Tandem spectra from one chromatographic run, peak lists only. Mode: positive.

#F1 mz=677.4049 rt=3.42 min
m/z (Th):
133.0860 151.0385 313.0927 437.2363 666.3769 666.8704 674.3584 674.8854 675.3876 675.8894
Relative intensity:
352 201 374 216 217 134 228 999 731 306

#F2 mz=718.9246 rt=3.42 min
m/z (Th):
133.0855 177.1111 437.2363 525.2902 707.9204 708.4233 710.4001 710.9037 716.4352 716.9377
Relative intensity:
220 130 128 135 156 142 143 145 999 528

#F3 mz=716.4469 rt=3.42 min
m/z (Th):
133.0856 155.0702 177.1103 349.1794 481.2631 525.2874 707.9246 708.4184 710.3957 711.4069
Relative intensity:
594 416 394 394 405 311 999 533 461 389

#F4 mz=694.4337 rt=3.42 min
m/z (Th):
133.0866 239.1453 349.1852 393.2083 481.2622 525.2880 685.9045 686.4071 688.3838 688.8872
Relative intensity:
999 404 409 548 431 447 851 925 866 839

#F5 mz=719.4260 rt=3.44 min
m/z (Th):
133.0857 181.0494 349.1847 481.2584 708.4170 708.9248 710.3995 716.4361 716.9377 717.4379
Relative intensity:
440 188 180 178 217 198 200 999 871 361

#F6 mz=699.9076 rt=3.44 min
m/z (Th):
133.0872 481.2630 688.3871 688.8866 689.3896 696.3668 696.8995 697.4017 697.9025 698.4023
Relative intensity:
95 86 147 110 78 127 999 560 276 105

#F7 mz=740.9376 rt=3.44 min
m/z (Th):
133.0871 177.1124 393.2106 481.2606 525.2875 729.9279 730.4297 732.4124 738.4495 738.9537
Relative intensity:
196 192 200 225 145 215 177 175 999 573

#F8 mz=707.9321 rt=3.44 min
m/z (Th):
133.0866 177.1118 365.1403 481.2650 569.3114 699.4049 699.9122 704.8796 706.3925 707.9229
Relative intensity:
176 66 115 75 56 66 80 77 52 999

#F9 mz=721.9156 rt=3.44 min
m/z (Th):
133.0872 305.1561 481.2625 710.3987 710.8995 711.3989 718.3825 718.9128 719.4147 719.9155
Relative intensity:
205 85 80 111 179 76 135 999 900 418

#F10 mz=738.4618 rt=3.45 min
m/z (Th):
133.0871 175.0971 199.0957 393.2080 481.2617 525.2882 569.3215 729.9389 732.4247 733.4087
Relative intensity:
999 408 423 554 503 467 532 759 394 613

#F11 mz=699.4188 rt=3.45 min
m/z (Th):
133.0875 177.1116 305.1579 688.3907 688.8817 696.3721 696.8987 697.2461 697.4012 697.9014
Relative intensity:
218 127 75 136 128 157 999 276 973 433

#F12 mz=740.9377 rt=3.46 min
m/z (Th):
133.0868 261.1302 349.1814 437.2392 481.2600 525.2855 729.9344 730.4358 738.4495 738.9506
Relative intensity:
366 161 196 197 176 140 247 124 999 902

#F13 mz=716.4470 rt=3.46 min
m/z (Th):
133.0869 305.1584 349.1810 393.2084 437.2334 707.9237 708.4245 708.9270 710.4016 716.4363
Relative intensity:
181 86 93 117 144 118 111 97 112 999

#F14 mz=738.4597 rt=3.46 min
m/z (Th):
133.0870 177.1131 481.2600 525.2910 569.3113 729.9348 730.4417 732.4076 732.9125 738.4494
Relative intensity:
409 140 226 143 73 126 121 93 82 999

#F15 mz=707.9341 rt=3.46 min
m/z (Th):
113.0579 133.0864 239.1496 331.1723 365.1364 437.2380 481.2641 525.2786 699.4047 704.8913
Relative intensity:
465 657 473 508 736 403 403 395 999 421

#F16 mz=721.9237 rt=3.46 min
m/z (Th):
133.0856 481.2620 710.4016 710.9027 711.4010 718.3813 718.9141 719.4149 719.9125 720.4227
Relative intensity:
253 99 145 149 147 252 957 999 502 176

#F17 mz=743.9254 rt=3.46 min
m/z (Th):
177.1138 393.2132 437.2351 481.2636 525.2910 732.9147 740.3956 740.9256 741.4264 741.9313
Relative intensity:
136 67 69 67 119 59 80 999 664 246

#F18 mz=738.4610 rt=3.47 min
m/z (Th):
133.0867 261.1312 283.1694 305.1518 349.1812 393.2094 481.2606 729.9310 730.4388 732.4151
Relative intensity:
776 632 489 467 553 467 711 654 999 840

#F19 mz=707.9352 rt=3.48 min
m/z (Th):
133.0854 177.1115 261.1408 349.1831 365.1370 366.1297 481.2569 525.2869 569.3072 699.9070
Relative intensity:
999 435 367 410 538 307 341 350 316 504

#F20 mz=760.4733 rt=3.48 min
m/z (Th):
95.0511 133.0864 331.1688 375.2018 437.2411 481.2592 569.3188 751.9443 754.4238 754.9307
Relative intensity:
299 999 368 322 345 385 264 471 339 304

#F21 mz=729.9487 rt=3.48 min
m/z (Th):
99.0470 133.0854 175.0934 181.0486 239.1523 305.1591 393.2088 481.2631 721.4238 726.9011
Relative intensity:
306 999 433 335 313 335 462 365 589 313

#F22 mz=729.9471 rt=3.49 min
m/z (Th):
133.0875 221.1385 261.1260 349.1768 393.2104 437.2337 481.2586 525.2962 721.4322 727.4089
Relative intensity:
999 491 491 388 465 439 654 491 749 594

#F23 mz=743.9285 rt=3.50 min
m/z (Th):
133.0859 349.1849 525.2849 569.3120 732.4157 740.4003 740.9258 741.4288 741.9301 742.4282
Relative intensity:
122 87 109 120 141 175 999 843 405 218

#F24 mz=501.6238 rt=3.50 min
m/z (Th):
133.0855 415.2621 437.2368 481.2661 488.9484 493.9312 494.2865 494.9514 495.9370 496.2777
Relative intensity:
244 222 510 235 272 291 391 238 999 489

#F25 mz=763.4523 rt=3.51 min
m/z (Th):
133.0867 305.1592 437.2351 525.2890 751.9468 754.4310 754.9194 760.4650 760.9634 761.4637
Relative intensity:
421 155 148 193 183 214 164 999 897 411

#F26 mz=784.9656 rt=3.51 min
m/z (Th):
99.0431 133.0868 177.1121 327.2043 365.1348 481.2622 773.9673 774.4499 782.4768 782.9791
Relative intensity:
137 370 214 142 199 209 194 139 999 843

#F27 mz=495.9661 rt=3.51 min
m/z (Th):
133.0855 177.1130 195.1220 221.1389 309.1863 331.1756 371.2259 481.2795 486.9566 488.9418
Relative intensity:
999 335 292 254 236 287 306 250 353 236

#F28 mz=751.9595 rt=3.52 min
m/z (Th):
131.0743 133.0865 134.0910 177.1124 217.1030 239.1489 265.1528 327.1964 337.1000 743.4337
Relative intensity:
679 999 512 640 538 679 564 525 550 538

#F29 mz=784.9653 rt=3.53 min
m/z (Th):
133.0865 177.1125 365.1400 525.2898 773.9653 774.4586 776.4481 782.4743 782.9733 783.2385
Relative intensity:
291 137 182 202 154 143 123 999 600 108

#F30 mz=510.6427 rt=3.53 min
m/z (Th):
113.0602 133.0873 177.1120 221.1405 239.1468 459.2790 501.9661 503.9519 507.3095 508.6120
Relative intensity:
283 999 570 307 448 468 341 448 341 439

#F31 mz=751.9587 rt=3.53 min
m/z (Th):
133.0858 283.1790 288.1567 327.2014 337.1021 437.2403 707.9304 743.4290 743.9589 751.9502
Relative intensity:
257 103 109 122 119 114 122 109 103 999

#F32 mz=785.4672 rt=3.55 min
m/z (Th):
133.0869 177.1115 365.1383 393.2106 437.2351 525.2939 776.4384 782.4748 782.9758 783.4759
Relative intensity:
373 233 160 209 137 214 134 813 999 512

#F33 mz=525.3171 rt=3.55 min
m/z (Th):
133.0862 177.1142 221.1382 415.2476 516.3111 517.9673 518.3039 521.9803 522.3229 523.6324
Relative intensity:
755 388 268 288 577 761 308 298 368 999

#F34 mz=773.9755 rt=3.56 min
m/z (Th):
133.0878 177.1133 239.1468 285.8160 305.1583 309.1931 569.3160 614.3499 765.9460 772.4024
Relative intensity:
999 576 525 525 576 474 711 491 965 592

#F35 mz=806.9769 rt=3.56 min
m/z (Th):
133.0872 177.1136 305.1585 393.2128 437.2357 795.9836 796.4760 798.4420 804.4879 804.9887
Relative intensity:
287 83 62 82 79 102 93 92 999 713

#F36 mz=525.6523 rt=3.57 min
m/z (Th):
133.0855 177.1119 195.1224 239.1503 283.1779 327.1976 459.2822 517.9669 523.2838 523.6331
Relative intensity:
999 309 317 326 436 368 288 351 334 520

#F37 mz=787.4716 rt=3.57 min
m/z (Th):
95.0518 133.0864 287.1519 365.1364 366.1414 569.3139 661.3530 784.9498 785.4557 785.9584
Relative intensity:
172 488 164 336 176 199 152 999 597 293

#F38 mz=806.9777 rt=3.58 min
m/z (Th):
133.0868 177.1145 331.1702 393.2152 525.2926 613.3319 795.9726 798.4474 804.4890 804.9909
Relative intensity:
266 141 89 123 126 133 167 157 999 950

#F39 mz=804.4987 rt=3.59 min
m/z (Th):
113.0615 117.0915 133.0850 177.1117 349.1841 481.2676 570.3223 657.3572 798.4562 804.4916
Relative intensity:
112 140 247 128 159 119 159 150 112 999

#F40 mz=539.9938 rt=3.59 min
m/z (Th):
95.0460 133.0865 177.1131 481.2587 503.3036 526.2935 532.9658 536.9993 538.3083 539.9864
Relative intensity:
193 435 335 232 200 206 193 232 429 999

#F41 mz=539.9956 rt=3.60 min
m/z (Th):
133.0848 177.1127 221.1428 269.8220 283.1722 375.1991 415.2557 503.3028 525.6418 538.3094
Relative intensity:
999 897 344 373 383 306 301 359 354 495

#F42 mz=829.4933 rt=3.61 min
m/z (Th):
133.0874 155.0713 177.1166 221.1355 393.2052 570.3105 613.3374 826.4983 827.0050 827.5159
Relative intensity:
344 218 257 213 191 197 251 661 999 377

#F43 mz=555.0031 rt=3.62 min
m/z (Th):
133.0863 177.1124 239.1475 459.2842 525.2875 547.3151 551.3322 552.9849 553.3273 554.9968
Relative intensity:
437 227 215 322 235 240 199 524 355 999

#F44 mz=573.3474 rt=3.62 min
m/z (Th):
133.0865 437.2344 560.3348 566.0145 567.6624 567.9939 568.3301 569.3171 569.6534 571.6880
Relative intensity:
346 389 423 448 781 999 508 534 819 777

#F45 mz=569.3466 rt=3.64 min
m/z (Th):
111.0427 133.0872 177.1127 221.1384 459.2795 525.2922 566.0164 566.3474 567.3129 567.6635
Relative intensity:
304 559 434 369 380 331 766 353 440 999

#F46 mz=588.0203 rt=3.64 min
m/z (Th):
133.0865 437.2403 525.2838 581.3510 582.3350 582.6691 583.0031 583.9951 584.3276 588.0137
Relative intensity:
708 472 450 434 472 752 927 692 521 999

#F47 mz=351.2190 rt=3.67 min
m/z (Th):
105.0718 129.0547 130.9998 251.9982 258.1006 281.1896 317.2114 340.6948 348.0848 349.2031
Relative intensity:
480 480 423 423 403 423 596 403 403 999

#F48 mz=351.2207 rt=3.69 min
m/z (Th):
121.0389 121.0629 133.9816 179.0632 233.0899 305.1657 327.1698 328.1558 349.1637 349.1990
Relative intensity:
227 227 227 237 237 227 227 227 340 999

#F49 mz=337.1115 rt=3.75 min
m/z (Th):
123.1191 161.0608 163.1491 171.0201 198.1785 219.1676 252.0614 293.0370 303.2262 335.1830
Relative intensity:
124 109 109 149 124 174 119 114 124 999

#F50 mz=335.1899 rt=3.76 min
m/z (Th):
127.0771 149.0585 193.9942 212.0835 231.1302 257.1179 289.2242 290.1682 313.1475 333.1621
Relative intensity:
610 583 555 693 638 555 638 555 666 999

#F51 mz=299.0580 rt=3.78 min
m/z (Th):
158.9763 160.9740 172.9965 200.9858 202.9854 255.0086 257.0053 257.2473 275.2585 297.0549
Relative intensity:
115 178 45 200 85 99 76 89 52 999

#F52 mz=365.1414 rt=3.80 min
m/z (Th):
110.0719 131.0909 165.1282 287.0879 294.2567 319.1535 319.1783 329.0713 333.2318 365.1360
Relative intensity:
75 67 64 67 56 61 59 59 56 999

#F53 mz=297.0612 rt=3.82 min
m/z (Th):
158.9768 172.9495 186.9892 200.9845 201.1000 210.1078 255.0110 257.0087 257.2495 270.2304
Relative intensity:
766 397 370 411 383 370 766 411 999 438

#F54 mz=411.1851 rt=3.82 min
m/z (Th):
132.1012 141.0735 153.0905 217.0837 218.0879 224.0848 234.0866 277.1902 351.2189 374.2473
Relative intensity:
93 83 80 999 194 93 97 86 121 80

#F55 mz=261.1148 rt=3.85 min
m/z (Th):
113.0557 123.0418 129.9732 132.0668 167.0395 207.1327 216.1095 227.1665 233.9860 255.1482
Relative intensity:
961 846 961 999 923 999 846 846 846 961

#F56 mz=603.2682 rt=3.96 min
m/z (Th):
148.1134 153.0266 213.1679 261.1065 326.1242 365.1354 366.1357 367.1792 368.1499 442.2552
Relative intensity:
100 96 100 327 96 999 142 104 150 108

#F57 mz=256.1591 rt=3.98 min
m/z (Th):
105.0346 106.0374 163.0756 164.0787 165.0841 239.1302
Relative intensity:
166 34 999 136 31 33

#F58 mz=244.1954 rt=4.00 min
m/z (Th):
149.1349 163.1482 173.1341 180.1753 181.1592 198.1868 208.1717 209.1604 226.1795 227.1837
Relative intensity:
74 119 76 166 78 166 233 93 999 175

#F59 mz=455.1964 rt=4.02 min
m/z (Th):
169.1274 209.0515 261.1082 321.0564 331.1361 336.1634 399.1501 435.7319 453.2086 453.2555
Relative intensity:
354 278 341 316 367 304 278 278 999 607

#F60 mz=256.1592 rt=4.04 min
m/z (Th):
105.0340 106.0401 117.0909 118.0955 123.0444 163.0759 164.0788 197.0139 239.1277 240.1281
Relative intensity:
153 24 83 31 27 999 106 28 94 28

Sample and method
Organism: Homo sapiens
Mass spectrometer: maXis
Study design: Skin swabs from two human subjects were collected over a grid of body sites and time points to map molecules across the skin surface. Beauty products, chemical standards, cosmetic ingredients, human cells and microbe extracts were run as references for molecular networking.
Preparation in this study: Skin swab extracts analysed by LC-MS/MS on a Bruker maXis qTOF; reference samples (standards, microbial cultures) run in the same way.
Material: skin swab
Data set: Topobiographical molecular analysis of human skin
